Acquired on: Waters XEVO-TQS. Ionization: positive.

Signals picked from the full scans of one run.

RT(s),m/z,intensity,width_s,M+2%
34,134.039,4.0e6,10,-
34,124.182,3.8e6,19,-
34,116.373,3.7e6,22,-
34,128.278,3.6e6,20,-
34,102.164,2.9e6,12,-
35,115.925,4.3e6,9,-
35,60.817,3.8e6,9,-
35,140.631,3.5e6,8,-
35,130.198,3.2e6,12,-
36,218.717,4.3e6,7,-
36,117.589,4.1e6,11,-
36,150.104,3.7e6,35,-
36,99.988,3.5e6,16,-
36,300.900,3.4e6,22,-
36,149.592,3.2e6,10,-
36,157.017,3.1e6,11,-
37,176.538,4.7e6,59,-
37,140.375,3.8e6,6,-
37,101.588,2.8e6,6,-
38,115.861,5.0e6,34,-
38,98.324,4.6e6,17,-
38,278.498,4.1e6,14,-
38,85.139,3.9e6,10,-
38,84.947,3.1e6,13,-
38,103.892,2.8e6,9,-
39,198.812,4.3e6,47,-
39,133.911,4.2e6,42,-
39,143.703,4.1e6,13,-
39,198.684,3.7e6,28,-
39,193.691,3.6e6,12,-
39,140.823,3.6e6,16,-
39,144.024,3.3e6,23,-
39,85.011,3.3e6,11,-
39,60.881,3.0e6,16,-
40,279.138,4.5e6,9,-
40,147.928,2.9e6,9,-
41,103.828,3.8e6,11,-
41,103.956,3.5e6,14,-
41,199.132,3.4e6,12,-
41,140.567,3.4e6,13,-
41,133.527,3.4e6,25,-
41,101.716,2.9e6,8,-
42,278.754,5.2e6,27,-
42,278.818,5.0e6,58,-
42,117.653,4.5e6,14,-
42,140.887,4.3e6,22,-
42,199.388,3.7e6,13,-
42,142.615,3.3e6,7,-
43,193.948,4.4e6,11,-
43,278.946,4.3e6,26,-
43,143.127,3.5e6,28,-
43,198.940,3.1e6,7,-
44,115.733,4.0e6,37,-
44,300.580,3.9e6,11,-
44,193.307,2.9e6,11,-
44,104.020,2.8e6,10,-
45,87.379,4.7e6,17,-
45,145.240,4.3e6,45,-
45,199.004,3.2e6,8,-
45,99.284,2.7e6,6,-
46,129.942,3.9e6,29,-
46,149.656,3.8e6,19,-
46,84.755,3.8e6,9,-
46,123.542,3.8e6,14,-
46,190.683,2.8e6,6,-
47,177.178,5.0e6,52,-
47,128.214,4.3e6,42,-
47,101.972,4.2e6,43,-
47,121.366,4.1e6,42,-
47,129.878,4.0e6,25,-
47,133.463,3.4e6,16,-
48,183.515,4.9e6,21,-
48,301.028,4.3e6,8,-
48,279.010,3.6e6,28,-
48,60.817,3.3e6,16,-
48,143.896,3.3e6,9,-
49,141.079,3.5e6,24,-
49,190.939,3.3e6,10,-
49,99.732,2.9e6,12,-
50,140.695,3.7e6,9,-
50,103.764,2.9e6,9,-
51,282.851,3.8e6,9,-
51,301.156,3.7e6,5,-
51,130.070,3.5e6,10,-
51,199.452,3.2e6,21,-
51,133.655,3.2e6,9,-
51,101.908,3.0e6,6,-
52,97.556,3.8e6,10,-
52,98.196,3.5e6,10,-
53,199.772,5.3e6,53,-
53,199.516,4.5e6,17,-
53,134.039,3.7e6,18,-
53,147.800,3.6e6,18,-
53,100.180,3.4e6,15,-
53,162.329,3.4e6,25,-
54,117.653,3.9e6,9,-
54,147.928,3.4e6,6,-
54,131.799,3.2e6,8,-
55,101.716,4.1e6,10,-
55,121.366,3.5e6,6,-
55,117.589,3.4e6,23,-
55,118.998,3.4e6,10,-
55,123.542,3.1e6,8,-
55,131.991,2.9e6,7,-
56,157.337,5.3e6,57,-
56,193.755,4.4e6,11,-
56,116.117,4.0e6,29,-
56,116.181,3.6e6,29,-
56,164.313,3.4e6,10,-
57,147.544,3.9e6,8,-
57,99.860,3.3e6,8,-
57,148.120,3.1e6,10,-
58,61.137,4.5e6,9,-
58,300.580,4.1e6,14,-
58,300.708,3.9e6,8,-
58,115.669,3.6e6,7,-
58,300.516,2.8e6,19,-
58,61.009,2.6e6,13,-
59,300.772,4.1e6,18,-
59,141.399,3.1e6,7,-
60,133.847,4.7e6,57,-
60,59.345,4.0e6,16,-
60,193.820,3.4e6,20,-
60,300.900,3.1e6,6,-
60,87.379,2.7e6,4,-
61,84.819,3.8e6,39,-
61,115.925,3.6e6,19,-
61,101.780,3.4e6,8,-
61,96.340,2.9e6,7,-
62,98.324,4.4e6,8,-
62,140.375,3.7e6,20,-
62,278.562,3.2e6,6,-
63,134.167,4.3e6,7,-
63,176.474,4.1e6,20,-
63,103.828,3.7e6,18,-
63,115.989,3.6e6,22,-
64,128.086,4.6e6,25,-
64,183.515,4.1e6,14,-
64,199.644,4.1e6,22,-
64,149.784,3.8e6,27,-
64,144.472,3.6e6,5,-
64,198.940,3.5e6,21,-
65,199.580,4.9e6,44,-
65,193.307,4.0e6,11,-
65,278.626,3.6e6,17,-
65,191.003,3.1e6,11,-
66,142.487,4.7e6,9,-
66,143.191,3.8e6,8,-
66,279.138,3.5e6,10,-
66,133.591,3.4e6,10,-
66,190.875,3.4e6,10,-
67,176.602,4.6e6,64,-
67,300.836,4.0e6,10,-
67,97.556,3.9e6,11,-
67,194.012,3.7e6,14,-
67,116.053,3.6e6,37,-
67,55.888,3.1e6,10,-
67,87.891,2.9e6,7,-
67,99.796,2.8e6,9,-
68,96.404,4.4e6,7,-
68,161.305,4.1e6,19,-
68,282.723,3.6e6,8,-
68,97.492,3.2e6,6,-
69,102.100,4.4e6,42,-
69,193.628,3.3e6,5,-
69,193.948,3.2e6,22,-
70,100.116,3.8e6,11,-
70,60.753,3.6e6,10,-
70,123.542,3.2e6,9,-
70,117.461,2.9e6,8,-
71,124.054,5.0e6,49,-
71,150.168,3.1e6,9,-
71,115.669,3.1e6,8,-
72,98.196,4.0e6,19,-
73,198.876,3.2e6,13,-
73,103.956,2.7e6,8,-
74,133.911,4.4e6,22,-
74,198.748,2.7e6,10,-
75,104.020,4.5e6,15,-
75,115.797,4.3e6,41,-
76,123.734,4.5e6,14,-
76,143.960,3.6e6,11,-
76,60.881,3.4e6,24,-
76,116.373,3.3e6,6,-
77,145.240,5.5e6,24,-
77,133.783,4.7e6,32,-
77,134.167,4.1e6,13,-
77,149.720,4.0e6,16,-
77,133.463,3.9e6,12,-
77,300.452,3.7e6,5,-
77,85.139,3.7e6,12,-
78,59.153,1.2e7,12,-
78,58.577,1.0e7,9,-
78,145.112,5.7e6,133,-
78,96.404,5.4e6,8,-
78,121.366,5.4e6,27,-
78,127.830,5.1e6,76,-
78,122.390,5.0e6,11,-
78,147.608,4.9e6,10,-
78,102.036,4.7e6,9,-
78,133.527,4.5e6,9,-
78,148.056,4.5e6,6,-
78,99.732,4.5e6,12,-
78,194.012,4.3e6,13,-
78,194.204,4.2e6,7,-
78,84.947,4.2e6,25,-
78,282.595,4.0e6,11,-
78,193.499,3.9e6,9,-
78,148.184,3.7e6,6,-
78,103.892,3.0e6,11,-
79,120.534,1.2e7,12,-
79,162.649,1.2e7,11,-
79,192.923,1.1e7,13,-
79,192.667,9.5e6,14,-
79,192.539,9.5e6,18,-
79,162.393,8.4e6,13,-
79,191.323,7.3e6,11,-
79,110.485,6.8e6,24,-
79,58.449,5.4e6,12,-
79,193.755,5.3e6,20,-
79,127.766,5.2e6,38,-
79,112.789,5.2e6,5,-
79,190.939,5.1e6,20,-
79,193.691,5.0e6,11,-
79,193.564,5.0e6,8,-
79,194.076,4.9e6,25,-
79,191.067,4.8e6,9,-
79,282.851,4.7e6,21,-
79,101.780,4.6e6,15,-
79,101.844,4.6e6,28,-
79,162.329,4.4e6,7,-
79,134.103,4.3e6,20,-
79,193.628,4.2e6,10,-
79,191.259,4.2e6,10,-
79,127.574,4.2e6,12,-
79,112.725,4.2e6,6,-
79,124.118,4.0e6,23,-
79,278.946,3.9e6,26,-
79,301.092,3.9e6,10,-
79,147.992,3.9e6,22,-
79,193.371,3.6e6,9,-
79,143.191,3.4e6,7,-
79,115.925,3.2e6,11,-
79,131.927,3.1e6,7,-
80,130.710,1.2e7,6,-
80,130.518,1.2e7,4,-
80,96.788,1.2e7,19,-
80,130.454,8.9e6,5,-
80,129.814,8.4e6,7,-
80,148.120,6.2e6,10,-
80,194.140,6.0e6,17,-
80,301.028,5.6e6,28,-
80,128.150,5.6e6,31,-
80,128.086,5.4e6,19,-
80,190.683,5.2e6,16,-
80,193.948,5.1e6,9,-
80,130.198,4.9e6,10,-
80,190.811,4.9e6,9,-
80,133.591,4.9e6,12,-
80,95.380,4.8e6,83,-
80,161.369,4.8e6,44,-
80,112.981,4.7e6,4,-
80,101.908,4.5e6,19,-
80,162.265,4.4e6,15,-
80,150.232,4.3e6,7,-
80,99.924,4.3e6,21,-
80,190.747,4.2e6,18,-
80,133.655,4.1e6,20,-
80,149.592,4.0e6,10,-
80,143.127,3.9e6,33,-
80,61.009,3.9e6,18,-
80,191.003,3.9e6,22,-
80,282.659,3.9e6,7,-
80,127.638,3.8e6,31,-
80,112.661,3.8e6,7,-
80,126.038,3.7e6,12,-
80,134.231,3.6e6,9,-
80,283.043,3.1e6,7,-
81,162.713,1.2e7,13,-
81,162.585,1.2e7,11,-
81,131.286,9.4e6,5,-
81,161.561,6.8e6,27,-
81,96.468,5.6e6,111,-
81,129.558,4.9e6,5,-
81,147.928,4.7e6,13,-
81,96.340,4.6e6,9,-
81,191.131,4.2e6,15,-
82,129.750,6.4e6,8,-
82,129.686,6.3e6,14,-
82,147.736,5.9e6,11,-
82,149.272,5.5e6,16,-
82,161.433,5.3e6,22,-
82,129.622,5.2e6,11,-
82,73.490,5.0e6,110,-
82,149.784,4.9e6,13,-
82,112.853,4.6e6,6,-
82,278.818,4.4e6,28,-
82,73.426,3.4e6,6,-
83,129.878,9.7e6,11,-
83,300.772,7.4e6,9,-
83,130.070,6.6e6,12,-
83,300.836,5.9e6,11,-
83,300.708,5.9e6,19,-
83,130.006,5.8e6,20,-
83,130.134,5.8e6,11,-
83,129.942,5.7e6,16,-
83,300.900,5.5e6,5,-
83,300.964,5.4e6,28,-
83,300.580,5.3e6,19,-
83,300.644,5.0e6,51,-
83,149.528,4.7e6,8,-
83,193.307,4.6e6,11,-
83,143.896,4.2e6,12,-
83,142.551,4.1e6,41,-
83,193.884,4.0e6,42,-
83,118.998,3.9e6,14,-
84,144.472,5.6e6,7,-
84,301.156,4.2e6,20,-
85,117.653,5.5e6,90,-
85,144.024,4.2e6,9,-
86,118.229,5.1e6,20,-
86,314.021,4.6e6,8,-
86,313.637,4.0e6,9,-
86,117.589,4.0e6,35,-
86,146.008,3.2e6,8,-
87,118.293,5.4e6,11,-
87,142.935,4.9e6,43,-
87,117.461,4.8e6,27,-
87,313.765,4.8e6,8,-
87,180.442,4.4e6,10,-
87,140.887,3.4e6,6,-
87,279.074,3.3e6,8,-
88,142.743,6.9e6,42,-
88,116.053,4.1e6,14,-
89,164.377,1.0e7,13,-
89,118.165,6.7e6,38,-
89,117.909,6.0e6,21,-
89,87.379,4.9e6,37,-
90,117.717,5.9e6,25,-
90,117.525,5.4e6,19,-
90,115.797,3.1e6,6,-
91,133.783,3.3e6,4,-
92,133.847,3.9e6,8,-
92,194.076,3.6e6,10,-
93,160.473,6.6e6,193,-
93,99.732,4.3e6,8,-
93,115.733,3.7e6,6,-
93,163.289,3.6e6,13,-
93,145.304,2.6e6,8,-
94,161.433,4.0e6,32,-
94,87.827,3.2e6,9,-
94,88.147,3.1e6,8,-
94,130.134,2.8e6,5,-
95,96.404,4.5e6,30,-
95,144.152,4.4e6,13,-
95,111.317,4.0e6,8,-
95,101.908,3.7e6,6,-
96,347.624,7.3e6,5,-
96,300.964,2.8e6,6,-
97,149.784,1.2e7,5,-
97,150.168,1.1e7,5,-
97,149.656,1.1e7,6,-
97,150.232,1.0e7,5,-
97,149.528,9.6e6,6,-
97,150.296,7.6e6,4,-
97,124.054,5.8e6,77,-
97,142.679,5.2e6,131,-
97,161.369,4.5e6,22,-
97,165.785,4.1e6,5,-
98,165.081,1.2e7,8,-
98,150.040,1.2e7,4,-
98,150.104,1.2e7,7,-
98,183.771,9.6e6,6,-
98,183.579,8.2e6,9,-
98,183.515,7.4e6,14,-
98,161.049,7.0e6,155,-
98,124.118,6.0e6,10,-
98,123.862,5.9e6,15,-
98,123.990,5.6e6,17,-
98,123.734,5.2e6,12,-
98,142.487,5.0e6,27,-
98,128.086,4.9e6,17,-
98,141.399,4.9e6,44,-
98,183.451,4.7e6,10,-
98,123.542,4.5e6,7,-
98,142.615,4.3e6,30,-
98,123.478,4.3e6,6,-
98,143.768,4.1e6,12,-
98,184.283,3.9e6,29,-
98,165.337,3.6e6,8,-
98,144.472,3.4e6,6,-
98,147.864,3.0e6,8,-
99,123.606,7.3e6,6,-
99,141.463,7.1e6,8,-
99,123.670,6.5e6,12,-
99,165.273,6.4e6,8,-
99,123.926,5.7e6,90,-
99,123.798,5.6e6,12,-
99,124.182,5.5e6,11,-
99,184.219,5.3e6,22,-
